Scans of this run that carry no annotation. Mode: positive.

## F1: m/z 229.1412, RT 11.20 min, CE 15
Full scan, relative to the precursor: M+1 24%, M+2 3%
124.087 (38)
128.031 (95)
129.077 (34)
131.062 (73)
131.075 (63)
142.068 (38)
146.058 (100)
148.088 (46)
157.066 (46)
172.077 (39)
174.101 (71)
174.123 (56)
187.108 (61)
187.113 (29)
188.122 (54)
201.111 (63)

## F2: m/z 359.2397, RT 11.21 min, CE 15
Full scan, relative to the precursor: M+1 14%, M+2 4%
185.864 (9)
224.031 (4)
245.077 (3)
250.099 (4)
255.157 (6)
313.199 (4)
356.399 (3)
359.241 (100)

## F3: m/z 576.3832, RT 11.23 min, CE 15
127.056 (12)
137.134 (11)
139.843 (15)
146.923 (10)
162.854 (12)
177.112 (9)
214.997 (16)
215.899 (10)
273.270 (10)
277.251 (10)
279.249 (10)
379.965 (14)
421.351 (9)
447.261 (10)
483.673 (9)
519.001 (11)
525.327 (9)
531.298 (10)
535.324 (9)
549.986 (12)
552.373 (9)
576.379 (100)

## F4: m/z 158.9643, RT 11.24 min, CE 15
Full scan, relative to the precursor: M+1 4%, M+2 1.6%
118.062 (77)
120.079 (65)
135.091 (73)
146.084 (100)
147.082 (57)
147.089 (74)

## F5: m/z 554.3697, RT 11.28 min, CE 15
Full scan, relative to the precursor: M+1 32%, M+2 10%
158.962 (37)
216.835 (39)
228.224 (39)
268.849 (100)
350.841 (42)
444.403 (76)
466.869 (61)
527.671 (58)

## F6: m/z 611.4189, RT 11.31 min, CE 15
163.976 (14)
192.873 (11)
221.084 (10)
255.825 (9)
281.050 (13)
281.828 (9)
331.124 (9)
355.074 (12)
403.879 (9)
413.365 (9)
441.150 (9)
467.190 (9)
479.778 (9)
480.764 (9)
491.782 (9)
499.293 (11)
516.746 (10)
551.761 (13)
570.151 (11)
590.095 (9)
602.645 (9)
611.420 (100)

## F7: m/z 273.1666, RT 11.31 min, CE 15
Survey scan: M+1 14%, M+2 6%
114.065 (53)
118.062 (23)
122.067 (41)
131.074 (73)
139.885 (30)
144.178 (30)
150.107 (34)
171.117 (53)
176.958 (36)
180.085 (25)
185.104 (30)
187.048 (28)
204.064 (23)
210.106 (25)
218.107 (39)
237.041 (56)
254.059 (36)
255.045 (28)
258.904 (36)
259.766 (33)
273.166 (100)

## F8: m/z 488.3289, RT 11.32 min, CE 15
133.100 (68)
174.055 (57)
199.976 (29)
200.857 (25)
213.015 (29)
217.008 (21)
224.974 (32)
226.952 (22)
239.278 (69)
279.147 (34)
297.820 (21)
298.896 (43)
311.071 (22)
329.933 (25)
351.183 (22)
375.721 (46)
413.330 (21)
454.747 (41)
464.475 (21)
471.273 (59)
478.108 (28)
488.328 (100)

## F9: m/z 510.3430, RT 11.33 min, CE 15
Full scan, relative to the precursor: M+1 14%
106.950 (46)
185.151 (39)
191.027 (66)
245.015 (78)
300.012 (66)
313.135 (34)
323.226 (61)
358.198 (76)
380.870 (61)
394.255 (80)
473.332 (100)
477.072 (41)
487.468 (37)

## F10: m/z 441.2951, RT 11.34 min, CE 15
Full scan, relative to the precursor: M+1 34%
271.149 (24)
274.051 (34)
293.906 (37)
311.074 (23)
315.154 (31)
341.230 (19)
374.125 (19)
374.901 (27)
382.010 (31)
401.260 (35)
426.992 (29)
441.296 (100)

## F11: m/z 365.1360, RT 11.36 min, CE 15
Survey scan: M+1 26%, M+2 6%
115.941 (53)
132.924 (40)
140.950 (40)
148.106 (49)
152.803 (47)
154.940 (49)
170.921 (38)
225.860 (45)
253.951 (36)
265.048 (59)
266.334 (44)
268.887 (38)
276.125 (49)
288.829 (44)
313.709 (100)
318.210 (60)
321.217 (56)
322.068 (42)
324.996 (37)
330.043 (36)
342.790 (40)
347.365 (37)

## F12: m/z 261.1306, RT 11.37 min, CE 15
117.058 (78)
133.996 (65)
152.092 (43)
174.054 (41)
190.163 (78)
201.120 (38)
206.153 (68)
213.991 (43)
216.155 (100)

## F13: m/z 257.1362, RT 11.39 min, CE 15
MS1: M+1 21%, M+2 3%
116.051 (59)
120.085 (56)
144.082 (59)
160.096 (76)
162.102 (71)
172.003 (44)
175.126 (56)
190.130 (65)
197.113 (44)
199.120 (50)
199.127 (46)
200.119 (74)
201.050 (47)
211.113 (100)
213.074 (53)
229.119 (44)
242.132 (74)

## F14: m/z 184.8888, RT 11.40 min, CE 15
106.063 (94)
127.055 (87)
128.064 (48)
143.057 (84)
144.080 (52)
156.079 (81)
157.088 (61)
169.088 (100)

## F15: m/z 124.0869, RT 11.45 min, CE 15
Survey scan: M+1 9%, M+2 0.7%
105.554 (30)
124.088 (100)

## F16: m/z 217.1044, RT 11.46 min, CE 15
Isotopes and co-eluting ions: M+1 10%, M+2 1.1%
122.085 (78)
131.072 (100)
134.100 (35)
144.956 (38)
174.107 (60)
175.086 (41)
179.053 (83)
202.119 (29)

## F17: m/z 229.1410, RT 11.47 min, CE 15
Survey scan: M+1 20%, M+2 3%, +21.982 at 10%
107.061 (56)
117.057 (59)
124.088 (59)
147.106 (84)
148.086 (47)
161.119 (90)
175.090 (66)
177.102 (53)
214.097 (100)

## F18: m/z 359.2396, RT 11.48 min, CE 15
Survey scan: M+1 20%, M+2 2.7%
160.112 (6)
167.876 (9)
173.980 (7)
206.153 (4)
222.835 (5)
224.028 (12)
359.240 (100)

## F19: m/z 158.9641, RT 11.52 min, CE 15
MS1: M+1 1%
100.014 (63)
117.068 (89)
130.084 (52)
157.090 (100)

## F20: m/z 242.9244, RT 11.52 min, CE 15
107.090 (62)
130.126 (62)
130.158 (54)
134.094 (49)
136.083 (100)
186.062 (74)
236.847 (36)

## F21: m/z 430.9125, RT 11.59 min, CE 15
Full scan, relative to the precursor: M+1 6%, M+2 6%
121.026 (70)
163.191 (68)
236.008 (100)
311.288 (71)
373.176 (68)

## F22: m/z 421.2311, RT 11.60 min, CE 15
109.026 (64)
147.082 (100)
201.013 (44)
275.750 (47)
309.122 (36)
321.141 (33)
349.168 (42)
365.132 (36)
401.102 (42)
403.321 (44)
421.230 (56)

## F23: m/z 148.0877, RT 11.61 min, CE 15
110.017 (72)
122.094 (52)
123.081 (100)
133.054 (76)
135.094 (66)

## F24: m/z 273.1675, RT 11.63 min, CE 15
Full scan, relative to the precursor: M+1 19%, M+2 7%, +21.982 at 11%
107.972 (42)
137.938 (27)
151.073 (53)
153.122 (26)
163.195 (28)
166.949 (34)
176.988 (30)
180.085 (33)
201.241 (29)
212.100 (30)
217.832 (29)
219.922 (41)
234.103 (25)
236.967 (27)
239.149 (49)
244.133 (25)
245.928 (35)
250.743 (27)
256.028 (25)
267.316 (27)
273.165 (100)
273.171 (75)

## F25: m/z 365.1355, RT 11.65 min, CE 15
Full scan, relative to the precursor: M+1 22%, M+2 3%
148.077 (19)
165.016 (16)
171.032 (21)
203.126 (24)
210.109 (20)
218.201 (25)
218.953 (41)
226.086 (19)
239.008 (24)
240.120 (24)
240.266 (17)
260.819 (15)
314.680 (21)
325.143 (41)
326.963 (17)
327.966 (25)
358.194 (19)
365.136 (100)

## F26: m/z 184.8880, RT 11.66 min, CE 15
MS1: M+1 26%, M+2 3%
117.057 (63)
119.062 (57)
167.058 (100)
170.098 (30)
171.056 (50)
174.114 (30)
175.847 (41)
182.997 (78)

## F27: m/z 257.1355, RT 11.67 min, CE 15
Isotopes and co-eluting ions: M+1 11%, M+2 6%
106.071 (47)
144.081 (56)
149.111 (59)
167.074 (78)
199.137 (53)
201.126 (75)
216.110 (66)
232.118 (88)
240.113 (91)
257.135 (100)

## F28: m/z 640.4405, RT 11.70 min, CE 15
221.816 (13)
234.805 (13)
290.305 (25)
296.297 (19)
302.804 (13)
331.996 (13)
334.048 (18)
347.248 (15)
410.745 (11)
416.243 (11)
416.689 (14)
471.775 (13)
474.836 (13)
476.910 (13)
499.204 (25)
522.995 (11)
565.165 (12)
608.020 (14)
619.488 (12)
638.640 (12)
640.433 (100)
640.447 (85)

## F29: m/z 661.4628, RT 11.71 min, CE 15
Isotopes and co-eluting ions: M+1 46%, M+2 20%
120.987 (13)
158.029 (11)
218.917 (9)
229.140 (14)
232.990 (13)
309.347 (10)
388.845 (11)
415.206 (17)
443.988 (9)
458.985 (14)
461.201 (12)
489.349 (9)
489.369 (12)
524.475 (11)
544.555 (16)
581.782 (10)
603.164 (9)
613.573 (11)
621.562 (10)
658.567 (12)
661.456 (100)
661.470 (90)

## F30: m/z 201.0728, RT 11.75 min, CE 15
129.072 (37)
142.064 (44)
146.084 (68)
161.091 (100)
171.090 (37)
174.089 (37)
186.099 (35)

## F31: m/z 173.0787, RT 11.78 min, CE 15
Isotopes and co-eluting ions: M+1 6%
100.034 (86)
122.084 (100)
123.998 (47)
130.076 (39)
131.076 (39)
145.073 (72)
145.116 (49)
147.095 (50)
161.095 (42)
161.105 (44)

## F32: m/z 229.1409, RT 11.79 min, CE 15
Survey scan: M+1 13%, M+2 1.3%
112.064 (100)
128.072 (67)
143.074 (48)
148.066 (76)
151.034 (60)
151.098 (40)
157.068 (28)
162.102 (48)
199.123 (24)
201.113 (34)

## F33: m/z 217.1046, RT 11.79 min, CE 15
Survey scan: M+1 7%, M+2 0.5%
109.012 (60)
118.065 (40)
119.062 (40)
120.081 (100)
128.063 (32)
143.062 (59)
143.071 (30)
148.020 (40)
159.105 (72)
176.092 (32)
177.047 (43)
191.153 (68)
201.102 (36)
217.103 (74)

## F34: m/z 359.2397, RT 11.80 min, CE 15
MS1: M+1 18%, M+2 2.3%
109.078 (3)
115.047 (3)
135.904 (3)
193.008 (6)
194.073 (4)
211.101 (6)
222.128 (5)
268.298 (4)
275.131 (5)
359.240 (100)

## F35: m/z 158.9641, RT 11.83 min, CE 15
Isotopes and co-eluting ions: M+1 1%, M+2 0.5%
121.076 (69)
143.074 (100)
145.131 (64)

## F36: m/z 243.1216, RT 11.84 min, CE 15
115.053 (22)
117.047 (26)
118.052 (32)
124.086 (100)
143.078 (43)
156.053 (61)
162.102 (28)
163.097 (30)
173.106 (22)
174.130 (28)
184.103 (33)
187.121 (25)
199.084 (26)
199.089 (61)
202.108 (42)
202.121 (45)
212.177 (22)
217.209 (22)
224.199 (46)
226.110 (24)
227.129 (41)
243.120 (94)

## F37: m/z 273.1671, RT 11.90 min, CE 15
107.070 (27)
112.078 (32)
113.856 (38)
114.977 (36)
124.959 (40)
146.095 (51)
153.166 (51)
154.135 (41)
162.038 (32)
162.101 (27)
162.849 (41)
168.893 (54)
170.153 (27)
176.146 (40)
180.866 (76)
205.932 (35)
223.217 (29)
232.758 (44)
235.914 (39)
260.859 (30)
266.845 (71)
273.167 (100)

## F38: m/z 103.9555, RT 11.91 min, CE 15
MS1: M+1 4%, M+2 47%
102.626 (100)

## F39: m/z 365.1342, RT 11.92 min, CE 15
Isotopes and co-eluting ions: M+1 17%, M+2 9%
148.064 (59)
229.104 (100)
241.126 (59)
259.205 (100)
356.377 (53)

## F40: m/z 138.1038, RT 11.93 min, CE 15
102.451 (100)

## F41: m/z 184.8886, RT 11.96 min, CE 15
103.980 (51)
105.998 (38)
106.097 (49)
109.150 (51)
119.883 (46)
122.102 (57)
145.925 (51)
149.050 (41)
153.925 (49)
168.828 (86)
170.164 (41)
173.086 (46)
175.959 (100)
178.816 (54)

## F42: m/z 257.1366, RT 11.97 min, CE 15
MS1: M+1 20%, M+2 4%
107.041 (76)
122.061 (56)
159.093 (72)
160.091 (84)
162.012 (80)
174.101 (84)
190.159 (72)
198.124 (60)
208.029 (100)
242.954 (72)

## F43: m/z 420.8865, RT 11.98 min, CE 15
147.006 (38)
200.867 (30)
227.199 (19)
256.010 (100)
285.107 (24)
337.985 (23)
380.879 (17)
404.021 (21)
416.193 (69)

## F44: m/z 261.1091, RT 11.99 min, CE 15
103.056 (100)
107.061 (40)
145.030 (92)
158.040 (42)
177.065 (35)
186.904 (25)
219.164 (97)

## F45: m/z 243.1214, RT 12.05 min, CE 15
121.064 (52)
124.085 (29)
124.089 (32)
130.072 (21)
149.109 (59)
150.078 (100)
158.021 (51)
163.098 (27)
201.137 (32)
216.136 (34)
230.127 (31)

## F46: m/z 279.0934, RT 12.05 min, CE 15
120.083 (17)
123.000 (7)
126.976 (10)
129.058 (8)
147.095 (25)
149.021 (15)
163.128 (11)
171.103 (10)
173.056 (12)
201.047 (100)
202.046 (25)
210.128 (11)
220.090 (8)
230.157 (8)
239.835 (9)
241.123 (19)
260.202 (12)
267.034 (13)
279.097 (9)

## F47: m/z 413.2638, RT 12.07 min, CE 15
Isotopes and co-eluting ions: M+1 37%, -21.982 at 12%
171.106 (48)
245.135 (100)
267.122 (79)
277.024 (33)
282.879 (35)
301.126 (44)

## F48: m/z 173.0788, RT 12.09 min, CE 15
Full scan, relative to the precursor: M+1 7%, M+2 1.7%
113.111 (43)
120.067 (22)
123.849 (31)
132.020 (28)
137.954 (22)
142.928 (26)
143.837 (24)
144.076 (32)
144.828 (20)
147.092 (20)
155.817 (43)
157.093 (38)
158.093 (100)
160.102 (28)
162.088 (30)
164.060 (23)
173.076 (26)

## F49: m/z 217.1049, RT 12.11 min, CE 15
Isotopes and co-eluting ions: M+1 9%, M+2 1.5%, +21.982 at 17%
127.025 (37)
133.064 (50)
137.079 (29)
144.078 (40)
147.835 (29)
155.068 (65)
162.105 (63)
167.072 (29)
211.835 (31)
217.108 (100)

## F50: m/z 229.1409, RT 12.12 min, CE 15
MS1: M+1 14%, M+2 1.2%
105.043 (66)
150.080 (40)
157.074 (54)
171.078 (56)
172.088 (63)
176.111 (72)
189.073 (52)
213.114 (92)
214.134 (69)
215.849 (40)
215.932 (54)
216.123 (43)
229.140 (100)

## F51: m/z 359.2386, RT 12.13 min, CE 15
127.005 (6)
158.071 (4)
184.978 (12)
198.244 (5)
260.205 (5)
273.145 (4)
359.239 (100)

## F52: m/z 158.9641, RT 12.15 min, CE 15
100.045 (100)
100.060 (47)
101.016 (62)
111.960 (53)
120.081 (93)
125.016 (66)
130.938 (47)
141.147 (66)
147.013 (70)
150.825 (50)
154.846 (47)
156.885 (77)

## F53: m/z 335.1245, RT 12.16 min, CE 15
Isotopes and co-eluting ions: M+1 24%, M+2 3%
122.061 (28)
158.100 (30)
167.152 (38)
237.108 (46)
237.199 (34)
254.135 (30)
259.319 (78)
277.976 (48)
282.172 (46)
291.249 (44)
294.036 (30)
296.735 (100)
319.295 (70)
322.755 (32)

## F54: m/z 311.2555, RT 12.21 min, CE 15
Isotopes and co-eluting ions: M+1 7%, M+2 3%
156.079 (81)
160.086 (82)
250.184 (54)
254.098 (100)
273.129 (57)
311.254 (64)

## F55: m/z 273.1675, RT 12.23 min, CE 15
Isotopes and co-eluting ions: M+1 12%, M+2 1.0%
109.887 (41)
113.068 (34)
115.926 (69)
119.848 (41)
142.905 (37)
143.858 (59)
179.953 (38)
186.015 (28)
193.885 (41)
195.925 (40)
196.232 (28)
199.878 (27)
200.139 (30)
206.078 (51)
208.168 (35)
221.005 (42)
241.151 (30)
244.141 (68)
244.302 (42)
260.002 (40)
263.965 (30)
273.168 (100)

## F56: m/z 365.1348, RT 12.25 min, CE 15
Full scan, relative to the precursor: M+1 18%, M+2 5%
134.072 (59)
149.116 (37)
225.913 (100)
243.211 (71)
255.784 (78)
281.101 (39)
297.103 (90)
316.761 (46)
324.145 (49)
350.314 (61)
365.133 (85)

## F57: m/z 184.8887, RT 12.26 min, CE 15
108.070 (70)
115.054 (100)
146.084 (50)

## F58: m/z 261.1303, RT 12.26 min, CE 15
106.068 (100)
136.085 (41)
191.135 (71)
207.035 (52)
207.154 (45)
221.162 (43)
222.116 (32)
246.181 (34)

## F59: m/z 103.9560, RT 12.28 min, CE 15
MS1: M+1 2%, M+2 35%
101.173 (100)

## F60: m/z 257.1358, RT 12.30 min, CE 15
105.044 (63)
135.091 (34)
159.055 (46)
160.113 (48)
170.097 (41)
174.087 (100)
177.100 (37)
188.119 (45)
189.121 (57)
203.169 (70)
214.156 (30)
242.112 (48)
257.134 (43)

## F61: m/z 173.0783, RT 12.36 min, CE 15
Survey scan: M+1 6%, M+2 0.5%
104.968 (56)
115.862 (82)
121.071 (47)
131.060 (40)
135.844 (58)
137.017 (44)
139.073 (40)
140.038 (71)
143.886 (49)
146.095 (62)
147.037 (60)
147.085 (44)
155.827 (44)
158.069 (100)
158.095 (42)
159.018 (36)
160.097 (60)
163.040 (36)
164.208 (89)
166.941 (44)
169.924 (100)
170.021 (60)

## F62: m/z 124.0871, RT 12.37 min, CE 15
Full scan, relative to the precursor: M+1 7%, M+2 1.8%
110.517 (25)
124.084 (100)

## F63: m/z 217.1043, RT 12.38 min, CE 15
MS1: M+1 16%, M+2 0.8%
115.056 (33)
132.054 (33)
132.103 (24)
134.094 (53)
146.096 (31)
160.086 (38)
176.119 (100)
201.129 (24)
202.118 (29)
217.101 (50)

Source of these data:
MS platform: Waters SYNAPT G2-S
